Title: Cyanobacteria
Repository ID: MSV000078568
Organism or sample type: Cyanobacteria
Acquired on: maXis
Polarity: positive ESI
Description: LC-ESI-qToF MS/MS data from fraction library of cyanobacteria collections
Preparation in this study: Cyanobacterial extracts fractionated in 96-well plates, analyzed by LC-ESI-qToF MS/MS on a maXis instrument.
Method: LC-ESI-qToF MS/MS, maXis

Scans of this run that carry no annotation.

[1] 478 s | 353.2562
(95.085, 46)
(98.101, 37)
(111.063, 32)
(113.080, 31)
(120.078, 34)
(133.098, 31)
(137.131, 33)
(142.157, 87)
(156.171, 37)
(179.136, 30)
(180.131, 35)
(193.157, 37)
(210.184, 57)
(211.187, 32)
(211.245, 38)
(220.928, 33)
(223.168, 31)
(224.207, 44)
(230.941, 30)
(238.027, 38)
(263.227, 30)
(270.929, 35)
(286.131, 31)
(288.919, 80)
(295.281, 31)
(306.148, 39)
(309.314, 44)
(327.652, 34)
(331.295, 100)
(332.300, 39)
(335.292, 66)
(335.743, 30)
(336.301, 66)
(336.754, 39)
(337.883, 41)
(351.208, 31)

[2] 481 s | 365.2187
(97.042, 22)
(158.962, 15)
(191.138, 14)
(200.974, 14)
(223.130, 16)
(226.948, 50)
(234.141, 13)
(261.180, 25)
(277.906, 14)
(278.919, 14)
(279.191, 77)
(280.201, 16)
(298.889, 16)
(299.178, 19)
(302.202, 13)
(305.204, 9)
(319.241, 20)
(321.204, 100)
(322.210, 22)
(323.072, 12)
(324.300, 15)
(330.150, 19)
(333.751, 17)
(336.101, 14)
(342.148, 15)
(347.285, 16)
(363.110, 13)
(363.144, 13)
(363.186, 15)
(363.248, 14)
(363.303, 11)

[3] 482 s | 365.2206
(158.962, 14)
(159.078, 8)
(193.148, 8)
(200.004, 10)
(200.863, 10)
(226.950, 27)
(231.983, 8)
(244.921, 12)
(261.182, 42)
(262.181, 15)
(276.160, 11)
(279.193, 57)
(280.193, 20)
(287.322, 12)
(301.195, 9)
(317.844, 9)
(321.204, 100)
(322.202, 11)
(326.094, 9)
(327.277, 9)
(339.920, 8)
(342.144, 11)
(348.740, 9)
(350.266, 9)
(362.241, 9)
(363.212, 10)
(363.273, 11)
(363.345, 8)

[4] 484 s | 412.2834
(245.875, 7)
(280.836, 5)
(283.163, 4)
(300.353, 5)
(313.198, 5)
(329.170, 4)
(341.081, 5)
(341.253, 5)
(347.091, 6)
(358.301, 7)
(369.149, 5)
(375.197, 4)
(376.316, 100)
(377.321, 28)
(378.326, 10)
(392.311, 5)
(395.259, 5)
(398.297, 5)
(409.370, 7)

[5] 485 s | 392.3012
(95.083, 9)
(98.959, 10)
(109.067, 9)
(110.023, 9)
(111.078, 9)
(114.085, 9)
(119.090, 12)
(121.103, 10)
(125.022, 9)
(145.114, 10)
(153.097, 9)
(156.141, 11)
(165.131, 10)
(166.164, 9)
(171.137, 9)
(184.170, 10)
(198.184, 10)
(207.172, 16)
(212.201, 12)
(222.197, 13)
(251.197, 9)
(263.178, 10)
(267.197, 10)
(267.227, 10)
(301.286, 17)
(318.867, 9)
(319.299, 71)
(320.301, 13)
(321.313, 11)
(336.325, 100)
(337.329, 59)
(354.180, 11)
(355.329, 10)
(372.304, 9)
(374.301, 9)
(390.270, 9)

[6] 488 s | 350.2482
(83.883, 46)
(112.024, 33)
(131.003, 79)
(142.152, 38)
(151.099, 51)
(167.145, 36)
(193.153, 36)
(197.054, 40)
(217.018, 57)
(220.225, 38)
(220.843, 42)
(240.243, 43)
(241.170, 54)
(295.195, 35)
(307.187, 38)
(309.147, 36)
(313.207, 94)
(313.272, 45)
(314.281, 35)
(322.252, 34)
(331.213, 100)
(331.282, 34)
(335.293, 50)
(348.182, 37)
(348.279, 34)
(348.305, 36)

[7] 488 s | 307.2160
(196.931, 39)
(245.043, 34)
(305.168, 100)

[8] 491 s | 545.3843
(130.036, 42)
(178.130, 41)
(195.108, 45)
(213.115, 43)
(228.892, 48)
(262.182, 37)
(262.929, 40)
(263.132, 81)
(265.128, 44)
(286.302, 38)
(307.217, 100)
(308.230, 48)
(317.131, 56)
(353.271, 41)
(402.197, 56)
(414.079, 45)
(464.878, 44)
(471.308, 58)
(479.359, 47)
(482.832, 66)
(497.505, 41)
(499.203, 47)
(500.196, 36)
(500.342, 43)
(509.146, 44)
(511.772, 63)
(521.253, 42)
(525.324, 41)
(542.742, 42)
(543.333, 35)
(543.363, 75)

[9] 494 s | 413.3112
(107.089, 16)
(123.118, 18)
(125.129, 16)
(156.037, 13)
(174.028, 13)
(214.261, 13)
(217.232, 19)
(234.189, 15)
(236.204, 16)
(247.088, 14)
(254.276, 14)
(270.189, 13)
(276.931, 13)
(301.176, 12)
(301.707, 14)
(303.220, 16)
(304.259, 15)
(313.221, 18)
(317.248, 17)
(341.934, 18)
(347.206, 14)
(349.264, 15)
(361.285, 41)
(363.295, 23)
(372.173, 14)
(376.319, 100)
(377.324, 35)
(394.389, 15)
(410.245, 14)
(410.277, 14)
(411.324, 10)

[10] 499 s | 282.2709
(95.083, 18)
(97.067, 18)
(97.101, 17)
(100.077, 18)
(109.102, 20)
(111.113, 17)
(111.134, 18)
(114.090, 25)
(124.123, 20)
(125.133, 17)
(128.105, 41)
(135.113, 46)
(136.118, 28)
(137.133, 30)
(139.114, 26)
(143.126, 16)
(143.145, 19)
(149.137, 17)
(153.126, 16)
(153.166, 16)
(156.138, 31)
(164.155, 16)
(184.163, 25)
(184.200, 18)
(191.174, 19)
(226.220, 19)
(236.152, 18)
(242.928, 17)
(247.243, 93)
(247.297, 16)
(248.254, 17)
(259.170, 21)
(265.252, 100)
(266.251, 30)
(267.259, 25)
(279.917, 16)

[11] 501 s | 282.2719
(78.951, 8)
(95.086, 9)
(100.077, 11)
(107.087, 10)
(111.094, 9)
(111.115, 20)
(114.089, 14)
(125.093, 22)
(125.130, 13)
(128.106, 29)
(135.118, 13)
(139.107, 13)
(149.132, 13)
(151.152, 9)
(153.165, 10)
(156.137, 9)
(163.144, 9)
(165.162, 9)
(167.144, 13)
(167.181, 9)
(170.154, 13)
(179.183, 12)
(181.156, 12)
(184.169, 19)
(191.178, 10)
(198.184, 11)
(198.223, 9)
(226.215, 17)
(240.268, 14)
(247.242, 77)
(248.242, 19)
(252.159, 9)
(258.152, 10)
(264.902, 10)
(265.251, 100)
(266.252, 10)

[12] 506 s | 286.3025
(113.097, 65)
(172.046, 49)
(174.935, 49)
(177.159, 72)
(184.917, 53)
(187.121, 73)
(197.227, 51)
(207.209, 75)
(220.938, 67)
(227.110, 61)
(252.033, 57)
(273.029, 59)
(283.813, 56)
(284.291, 100)
(284.330, 96)

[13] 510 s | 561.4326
(149.091, 12)
(220.934, 18)
(226.952, 10)
(227.954, 11)
(235.128, 18)
(236.091, 10)
(237.077, 12)
(242.099, 11)
(247.135, 10)
(255.220, 11)
(279.202, 9)
(288.930, 18)
(292.953, 10)
(293.151, 14)
(340.310, 9)
(353.275, 13)
(354.889, 11)
(361.266, 11)
(362.936, 14)
(378.862, 10)
(396.191, 11)
(450.886, 14)
(458.193, 9)
(467.834, 10)
(495.783, 12)
(496.807, 14)
(498.921, 9)
(500.830, 12)
(502.903, 10)
(515.167, 9)
(526.322, 9)
(532.522, 11)
(544.424, 11)
(558.398, 9)
(559.380, 100)
(559.862, 11)

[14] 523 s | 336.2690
(130.996, 63)
(177.180, 60)
(178.128, 77)
(178.991, 77)
(187.136, 100)
(221.195, 67)
(240.246, 62)
(268.164, 58)
(273.714, 98)
(293.091, 80)
(299.219, 63)
(299.291, 62)
(311.805, 77)
(317.237, 88)
(317.868, 72)
(319.318, 58)
(320.306, 75)
(333.288, 72)

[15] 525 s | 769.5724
(149.100, 8)
(153.043, 5)
(158.970, 7)
(221.947, 7)
(226.952, 7)
(295.026, 7)
(301.160, 6)
(339.285, 100)
(339.912, 6)
(340.103, 5)
(340.291, 44)
(341.297, 6)
(342.298, 5)
(353.973, 6)
(362.915, 5)
(380.306, 5)
(382.292, 6)
(407.198, 6)
(448.419, 5)
(450.318, 5)
(451.332, 5)
(453.295, 17)
(454.306, 9)
(457.327, 5)
(471.307, 6)
(472.293, 6)
(498.906, 10)
(510.854, 5)
(597.395, 5)
(612.364, 7)
(643.806, 6)
(680.790, 5)
(694.243, 7)
(715.799, 7)
(730.610, 6)
(767.667, 5)

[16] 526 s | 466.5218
(124.953, 32)
(135.052, 42)
(174.086, 34)
(212.238, 41)
(223.096, 33)
(226.946, 25)
(253.162, 31)
(257.130, 32)
(262.926, 34)
(271.083, 32)
(289.220, 44)
(299.219, 40)
(333.205, 32)
(335.228, 34)
(339.286, 40)
(340.283, 36)
(340.309, 37)
(372.891, 34)
(381.993, 38)
(386.890, 32)
(404.212, 38)
(404.988, 36)
(422.853, 34)
(423.240, 100)
(424.258, 32)
(441.271, 38)
(446.369, 31)
(464.210, 32)
(464.308, 35)
(464.381, 34)

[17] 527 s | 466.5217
(135.051, 65)
(172.060, 67)
(226.951, 69)
(242.285, 93)
(243.288, 67)
(278.208, 64)
(283.089, 69)
(292.193, 78)
(325.149, 89)
(328.041, 73)
(343.770, 89)
(351.208, 87)
(362.863, 71)
(383.298, 78)
(399.850, 64)
(423.241, 67)
(433.185, 93)
(437.283, 100)
(449.804, 64)
(463.340, 76)
(464.352, 78)

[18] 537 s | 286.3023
(128.150, 22)
(170.106, 22)
(201.052, 26)
(207.139, 31)
(220.933, 50)
(234.088, 25)
(244.239, 20)
(246.112, 23)
(246.874, 22)
(251.183, 25)
(263.959, 22)
(267.157, 25)
(268.304, 31)
(269.293, 21)
(271.207, 22)
(271.702, 29)
(281.917, 23)
(282.158, 32)
(284.294, 100)
(284.327, 38)

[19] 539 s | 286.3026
(179.036, 21)
(193.069, 20)
(201.876, 21)
(202.969, 22)
(218.918, 25)
(220.936, 31)
(224.895, 25)
(238.945, 20)
(241.234, 19)
(243.300, 19)
(262.113, 19)
(269.038, 22)
(269.296, 21)
(284.295, 100)
(284.329, 34)

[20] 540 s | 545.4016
(107.966, 48)
(133.081, 45)
(201.113, 48)
(226.947, 48)
(236.095, 48)
(242.927, 53)
(246.111, 56)
(272.933, 48)
(305.138, 65)
(321.108, 53)
(324.861, 58)
(342.157, 56)
(348.278, 57)
(349.850, 47)
(366.864, 60)
(379.277, 57)
(431.122, 55)
(433.058, 52)
(440.910, 53)
(456.653, 69)
(458.842, 68)
(466.539, 51)
(499.375, 62)
(501.329, 45)
(511.451, 60)
(521.302, 45)
(529.331, 49)
(543.130, 57)
(543.287, 87)
(543.348, 64)
(543.398, 100)

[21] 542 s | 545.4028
(121.099, 81)
(215.115, 96)
(220.168, 70)
(220.937, 91)
(224.111, 93)
(227.082, 72)
(231.092, 67)
(233.175, 80)
(250.178, 81)
(262.929, 87)
(291.179, 65)
(306.914, 68)
(325.788, 56)
(332.340, 91)
(342.891, 68)
(343.127, 65)
(360.916, 67)
(385.193, 100)
(390.079, 81)
(465.305, 68)
(466.523, 67)
(477.446, 81)
(478.912, 65)
(482.211, 65)
(490.339, 65)
(490.776, 80)
(498.225, 72)
(500.306, 81)
(511.331, 70)
(514.333, 91)
(523.355, 67)
(525.333, 94)
(542.373, 68)
(543.344, 89)
(543.432, 67)

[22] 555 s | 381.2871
(109.007, 67)
(109.101, 62)
(158.962, 62)
(196.102, 64)
(214.258, 78)
(221.230, 56)
(226.945, 65)
(240.156, 70)
(245.157, 87)
(269.862, 62)
(287.175, 57)
(301.171, 56)
(302.173, 64)
(311.945, 84)
(314.842, 64)
(320.325, 83)
(322.159, 62)
(338.893, 68)
(340.768, 65)
(342.895, 57)
(343.234, 71)
(364.281, 86)
(365.339, 46)
(375.890, 57)
(378.779, 57)
(379.185, 100)

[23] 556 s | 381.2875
(97.103, 30)
(109.102, 100)
(110.109, 37)
(144.100, 27)
(146.954, 53)
(159.032, 27)
(217.114, 33)
(227.972, 28)
(239.245, 25)
(257.252, 33)
(263.133, 26)
(264.925, 29)
(296.163, 28)
(336.860, 39)
(338.337, 31)
(366.367, 34)
(373.291, 32)
(378.915, 30)
(379.206, 33)

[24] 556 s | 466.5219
(128.956, 72)
(134.094, 100)
(201.050, 74)
(220.101, 81)
(226.951, 70)
(242.290, 81)
(244.292, 89)
(253.039, 65)
(312.336, 98)
(366.908, 76)
(381.329, 74)
(397.335, 70)
(424.156, 70)
(445.403, 74)
(446.378, 76)
(464.330, 67)

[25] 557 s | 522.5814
(241.074, 85)
(255.289, 64)
(262.911, 67)
(288.905, 62)
(323.100, 72)
(437.188, 80)
(454.442, 66)
(456.855, 87)
(467.342, 70)
(470.423, 74)
(479.480, 62)
(493.342, 100)
(519.389, 62)
(519.702, 64)
(520.346, 64)
(520.593, 57)

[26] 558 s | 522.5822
(184.893, 49)
(185.898, 48)
(193.101, 59)
(194.992, 49)
(216.107, 45)
(247.855, 56)
(263.111, 52)
(265.136, 50)
(269.302, 40)
(270.311, 54)
(279.188, 55)
(320.868, 64)
(362.845, 46)
(431.171, 46)
(462.296, 49)
(477.839, 66)
(518.697, 54)
(519.379, 39)
(519.802, 52)
(520.580, 100)

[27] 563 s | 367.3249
(95.085, 24)
(106.074, 26)
(107.083, 25)
(116.058, 28)
(123.119, 29)
(128.061, 26)
(131.086, 44)
(145.103, 59)
(146.104, 24)
(147.111, 25)
(149.134, 28)
(158.103, 30)
(159.117, 73)
(167.176, 28)
(179.181, 24)
(183.113, 24)
(187.140, 26)
(193.195, 23)
(201.160, 67)
(204.917, 26)
(214.165, 30)
(219.208, 34)
(226.954, 24)
(233.222, 39)
(235.238, 25)
(241.196, 25)
(247.243, 26)
(252.875, 26)
(255.222, 28)
(257.219, 25)
(285.263, 32)
(306.765, 33)
(311.268, 26)
(333.264, 24)
(335.225, 26)
(365.316, 100)

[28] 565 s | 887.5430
(117.068, 42)
(200.951, 43)
(226.952, 100)
(247.126, 47)
(272.968, 44)
(356.913, 63)
(391.245, 43)
(418.898, 45)
(460.227, 48)
(473.234, 48)
(478.932, 43)
(494.577, 48)
(515.240, 43)
(524.336, 42)
(539.295, 43)
(547.286, 51)
(548.261, 44)
(562.941, 52)
(572.311, 59)
(610.286, 48)
(614.787, 48)
(746.901, 47)
(747.119, 52)
(777.423, 42)
(778.256, 44)
(780.328, 43)
(827.410, 54)
(828.538, 44)
(829.575, 42)
(840.924, 43)
(844.773, 66)
(859.828, 44)
(866.910, 42)
(869.555, 44)
(883.550, 46)
(885.558, 51)

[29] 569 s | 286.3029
(220.938, 18)
(256.152, 21)
(268.269, 15)
(268.302, 16)
(284.165, 18)
(284.300, 100)

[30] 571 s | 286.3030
(133.937, 16)
(135.038, 15)
(215.890, 18)
(218.117, 14)
(220.982, 14)
(226.948, 18)
(227.200, 17)
(241.139, 18)
(244.247, 19)
(284.293, 100)
(284.338, 22)

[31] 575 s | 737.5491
(139.041, 24)
(155.012, 24)
(158.969, 28)
(184.892, 25)
(226.949, 100)
(262.178, 23)
(286.936, 23)
(311.264, 22)
(325.020, 27)
(335.159, 25)
(350.243, 23)
(352.899, 25)
(363.925, 27)
(382.302, 49)
(398.904, 23)
(401.288, 25)
(425.321, 41)
(428.302, 26)
(430.913, 25)
(465.266, 25)
(466.524, 30)
(522.585, 46)
(536.787, 25)
(566.899, 25)
(573.162, 24)
(602.876, 25)
(635.883, 25)
(643.161, 28)
(645.515, 25)
(659.420, 27)
(670.836, 27)
(687.872, 23)
(689.773, 23)
(708.445, 30)
(708.945, 23)
(735.493, 45)

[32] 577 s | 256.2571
(107.095, 67)
(122.987, 84)
(128.949, 71)
(146.072, 62)
(163.117, 67)
(177.119, 57)
(184.852, 60)
(189.157, 71)
(191.150, 100)
(195.136, 57)
(202.996, 92)
(207.177, 67)
(214.115, 60)
(219.133, 71)
(224.150, 75)
(224.236, 62)
(231.162, 87)
(234.923, 67)
(236.947, 70)
(238.248, 62)
(246.053, 70)

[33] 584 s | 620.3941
(122.062, 72)
(124.078, 54)
(135.112, 53)
(177.127, 58)
(226.948, 51)
(227.950, 57)
(254.142, 61)
(262.184, 48)
(291.142, 48)
(294.244, 49)
(340.342, 53)
(352.892, 58)
(364.213, 64)
(371.132, 54)
(400.949, 61)
(412.323, 61)
(418.858, 46)
(419.332, 48)
(442.291, 47)
(454.233, 80)
(460.371, 51)
(461.336, 52)
(484.233, 47)
(488.350, 51)
(493.368, 52)
(545.341, 51)
(552.106, 59)
(572.461, 57)
(584.356, 58)
(585.381, 45)
(600.502, 45)
(609.432, 55)
(609.923, 46)
(613.867, 47)
(617.930, 53)
(618.439, 100)

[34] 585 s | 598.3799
(158.959, 43)
(226.951, 100)
(294.941, 45)
(306.234, 41)
(311.299, 57)
(327.035, 60)
(346.783, 40)
(358.270, 72)
(362.917, 46)
(374.914, 44)
(379.937, 62)
(404.283, 63)
(441.266, 61)
(441.341, 48)
(442.337, 41)
(459.048, 41)
(460.836, 57)
(461.259, 51)
(467.715, 41)
(482.766, 52)
(526.803, 48)
(530.464, 49)
(530.872, 59)
(533.319, 61)
(550.790, 49)
(555.447, 51)
(560.453, 43)
(562.865, 55)
(570.867, 43)
(587.410, 76)
(587.902, 60)
(595.387, 46)
(595.896, 82)
(596.398, 64)
(596.733, 48)
(596.874, 64)

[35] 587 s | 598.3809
(135.080, 63)
(158.962, 48)
(195.136, 50)
(216.922, 64)
(226.949, 64)
(242.138, 50)
(254.282, 44)
(261.138, 46)
(285.132, 58)
(288.925, 43)
(294.942, 43)
(294.972, 43)
(337.236, 48)
(362.924, 49)
(363.101, 48)
(430.919, 99)
(438.299, 57)
(459.889, 69)
(461.271, 48)
(462.834, 46)
(465.218, 45)
(499.666, 44)
(506.272, 44)
(530.854, 45)
(554.453, 56)
(555.470, 43)
(555.864, 55)
(556.451, 51)
(563.379, 58)
(587.402, 51)
(587.923, 55)
(595.917, 45)
(596.328, 45)
(596.422, 100)
(596.646, 46)

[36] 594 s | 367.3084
(158.970, 53)
(183.081, 45)
(184.893, 35)
(191.916, 39)
(220.941, 38)
(228.953, 34)
(252.870, 33)
(260.101, 48)
(287.308, 37)
(301.178, 100)
(313.171, 39)
(320.861, 41)
(332.313, 54)
(350.274, 31)
(352.329, 57)
(365.139, 49)
(365.248, 41)

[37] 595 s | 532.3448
(135.115, 41)
(158.972, 39)
(166.097, 28)
(189.100, 41)
(211.141, 38)
(226.949, 74)
(276.160, 33)
(277.180, 28)
(294.942, 31)
(298.927, 32)
(329.243, 28)
(341.353, 39)
(345.214, 35)
(347.257, 34)
(362.931, 43)
(398.892, 28)
(408.792, 31)
(465.219, 33)
(465.395, 28)
(466.227, 51)
(468.414, 28)
(471.796, 29)
(490.835, 33)
(496.336, 48)
(498.484, 33)
(511.329, 43)
(521.373, 42)
(521.892, 37)
(526.380, 35)
(527.303, 36)
(529.369, 42)
(529.417, 59)
(529.879, 38)
(530.269, 30)
(530.408, 69)
(530.529, 100)

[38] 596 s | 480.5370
(208.204, 46)
(256.303, 47)
(279.192, 100)
(280.197, 44)
(295.061, 67)
(329.237, 57)
(329.265, 62)
(377.236, 65)
(383.411, 47)
(399.047, 44)
(411.109, 51)
(412.923, 48)
(415.288, 44)
(439.021, 46)
(439.299, 56)
(441.325, 56)
(459.331, 63)
(477.257, 62)
(478.270, 73)
(478.539, 41)

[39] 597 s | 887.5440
(172.791, 16)
(211.056, 16)
(226.949, 22)
(231.131, 15)
(376.875, 15)
(397.225, 16)
(430.921, 16)
(449.735, 19)
(466.524, 22)
(467.540, 24)
(477.220, 14)
(498.909, 14)
(504.227, 18)
(515.237, 36)
(515.344, 15)
(516.251, 16)
(547.274, 25)
(549.253, 15)
(553.295, 16)
(575.251, 26)
(576.262, 36)
(577.271, 24)
(591.262, 36)
(593.034, 15)
(608.273, 17)
(609.269, 45)
(656.646, 15)
(724.189, 18)
(818.715, 16)
(824.923, 15)
(826.622, 15)
(827.544, 24)
(828.550, 20)
(829.552, 23)
(883.475, 19)
(885.558, 100)

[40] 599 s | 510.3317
(133.084, 8)
(135.115, 7)
(158.962, 8)
(166.087, 23)
(226.945, 11)
(238.909, 9)
(242.284, 11)
(262.862, 9)
(299.226, 9)
(299.894, 8)
(306.898, 5)
(308.907, 12)
(328.842, 7)
(397.222, 8)
(410.479, 8)
(441.309, 11)
(451.781, 9)
(486.333, 8)
(508.397, 9)
(508.578, 100)
